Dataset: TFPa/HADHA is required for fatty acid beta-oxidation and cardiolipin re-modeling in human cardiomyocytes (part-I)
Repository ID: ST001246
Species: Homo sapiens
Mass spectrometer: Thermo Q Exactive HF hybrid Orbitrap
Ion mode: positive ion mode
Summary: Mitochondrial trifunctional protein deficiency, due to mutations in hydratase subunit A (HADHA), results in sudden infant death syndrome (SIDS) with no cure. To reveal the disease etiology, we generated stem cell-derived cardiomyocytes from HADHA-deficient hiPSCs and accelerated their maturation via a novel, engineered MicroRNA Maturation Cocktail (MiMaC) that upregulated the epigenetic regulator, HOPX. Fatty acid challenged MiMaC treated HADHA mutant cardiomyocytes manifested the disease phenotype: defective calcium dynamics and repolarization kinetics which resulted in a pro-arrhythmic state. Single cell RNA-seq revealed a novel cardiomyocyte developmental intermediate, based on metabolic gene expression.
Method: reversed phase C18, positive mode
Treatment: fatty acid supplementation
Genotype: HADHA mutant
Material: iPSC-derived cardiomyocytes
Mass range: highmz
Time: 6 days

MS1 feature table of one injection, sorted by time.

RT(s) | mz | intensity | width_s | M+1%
310 | 1623.1079 | 4.2e4 | 3 | -
310 | 1633.5790 | 4.0e4 | 2 | 146
310 | 1642.5817 | 4.0e4 | 5 | 142
310 | 1955.3702 | 4.0e4 | 3 | -
310 | 1214.3181 | 3.8e4 | 3 | -
310 | 1207.8686 | 3.6e4 | 2 | -
310 | 1215.8648 | 3.6e4 | 2 | 103
310 | 1583.1496 | 2.4e5 | 3 | -
310 | 1617.1529 | 1.3e5 | 4 | -
310 | 1610.1785 | 9.9e4 | 4 | 88
310 | 1614.5877 | 6.7e4 | 5 | 73
310 | 1591.6129 | 6.4e4 | 4 | -
310 | 1956.8769 | 6.3e4 | 3 | -
310 | 1997.8652 | 5.9e4 | 5 | -
310 | 1568.5950 | 5.8e4 | 2 | -
310 | 1982.3551 | 5.7e4 | 2 | -
310 | 1977.8670 | 5.7e4 | 4 | -
310 | 1625.0483 | 5.6e4 | 4 | -
310 | 1565.6181 | 4.9e4 | 2 | -
310 | 1238.8113 | 4.6e4 | 4 | -
310 | 1980.8927 | 4.4e4 | 3 | -
310 | 1653.5943 | 4.3e4 | 4 | -
310 | 1644.5914 | 4.0e4 | 5 | -
310 | 1953.8858 | 3.6e4 | 2 | -
310 | 1657.5879 | 3.3e4 | 5 | -
311 | 1279.7843 | 1.1e5 | 4 | 66
311 | 1668.1130 | 7.2e4 | 5 | -
311 | 1628.5908 | 6.2e4 | 4 | -
311 | 1638.5918 | 5.4e4 | 3 | -
311 | 1594.5911 | 5.1e4 | 3 | -
311 | 1637.6087 | 5.1e4 | 2 | -
311 | 1203.8606 | 4.5e4 | 3 | -
311 | 1989.8705 | 4.4e4 | 4 | 124
311 | 1626.6079 | 3.9e4 | 2 | -
311 | 1697.0634 | 3.8e4 | 3 | -
311 | 1242.3285 | 3.6e4 | 4 | -
311 | 1232.8310 | 3.3e4 | 3 | -
311 | 1675.0634 | 1.0e5 | 2 | -
311 | 1676.0965 | 8.8e4 | 5 | -
311 | 1662.5871 | 4.2e4 | 6 | 92
311 | 1650.6106 | 3.9e4 | 2 | -
311 | 1661.6128 | 3.8e4 | 4 | -
312 | 1685.0870 | 1.1e5 | 2 | 105
312 | 1699.0539 | 8.1e4 | 1 | -
312 | 1514.1691 | 3.2e5 | 5 | -
312 | 1679.1399 | 3.2e5 | 3 | 97
312 | 1663.1169 | 3.1e5 | 3 | 95
312 | 1677.0951 | 2.4e5 | 3 | 109
312 | 1725.1085 | 2.4e5 | 3 | 107
312 | 1484.1353 | 2.2e5 | 2 | 99
312 | 1654.1077 | 2.1e5 | 3 | -
312 | 1696.1408 | 1.5e5 | 4 | 63
312 | 1702.1182 | 1.1e5 | 3 | -
312 | 1747.0887 | 9.8e4 | 2 | 103
312 | 1283.7945 | 9.3e4 | 3 | 80
312 | 1744.1407 | 8.6e4 | 3 | 51
312 | 1689.1192 | 7.1e4 | 3 | 98
312 | 1717.1274 | 6.5e4 | 3 | 109
312 | 1770.0773 | 5.5e4 | 2 | -
312 | 1711.0992 | 5.0e4 | 2 | -
312 | 1774.1140 | 4.8e4 | 2 | -
312 | 1628.2001 | 3.2e5 | 4 | 97
312 | 1261.8141 | 2.8e5 | 4 | 78
312 | 1822.1084 | 2.5e5 | 2 | 112
312 | 1721.1590 | 1.6e5 | 4 | 113
312 | 1826.1490 | 1.1e5 | 2 | 97
312 | 1844.1015 | 1.0e5 | 2 | 121
312 | 1461.1464 | 6.0e4 | 4 | -
312 | 1609.1634 | 5.8e4 | 2 | -
312 | 1817.1093 | 4.5e4 | 2 | -
312 | 1738.1098 | 4.5e4 | 2 | -
312 | 1848.1267 | 4.1e4 | 2 | -
313 | 1612.2091 | 8.2e4 | 3 | 105
313 | 1243.8039 | 4.7e4 | 4 | 81
313 | 1627.1775 | 4.3e4 | 3 | -
314 | 1654.2227 | 2.1e5 | 3 | 102
314 | 1695.1367 | 1.5e5 | 5 | -
314 | 1662.1192 | 1.0e5 | 4 | -
314 | 1557.1800 | 2.8e5 | 6 | -
314 | 1549.2019 | 1.8e5 | 3 | -
314 | 1670.2153 | 1.3e5 | 5 | 102
314 | 1405.1116 | 9.0e4 | 3 | 98
315 | 1485.1939 | 3.6e5 | 2 | -
315 | 1466.2178 | 3.3e5 | 2 | -
315 | 1563.0808 | 3.3e5 | 3 | -
315 | 1398.0276 | 2.4e5 | 4 | 72
315 | 1630.2104 | 2.3e5 | 5 | 80
315 | 1442.0967 | 2.0e5 | 3 | 134
315 | 1514.0714 | 9.4e4 | 2 | -
315 | 1441.0470 | 8.9e4 | 3 | -
315 | 1854.8671 | 7.1e4 | 2 | -
316 | 1474.5723 | 1.5e5 | 2 | -
316 | 1477.6053 | 1.3e5 | 3 | -
316 | 1448.2552 | 3.2e5 | 2 | 93
316 | 1618.1755 | 2.8e5 | 3 | 110
316 | 1867.8591 | 1.5e5 | 3 | -
317 | 1863.3244 | 1.2e5 | 2 | -
317 | 1855.8585 | 1.9e5 | 3 | -
317 | 1894.3565 | 1.2e5 | 3 | -
318 | 1584.1277 | 3.4e5 | 3 | -
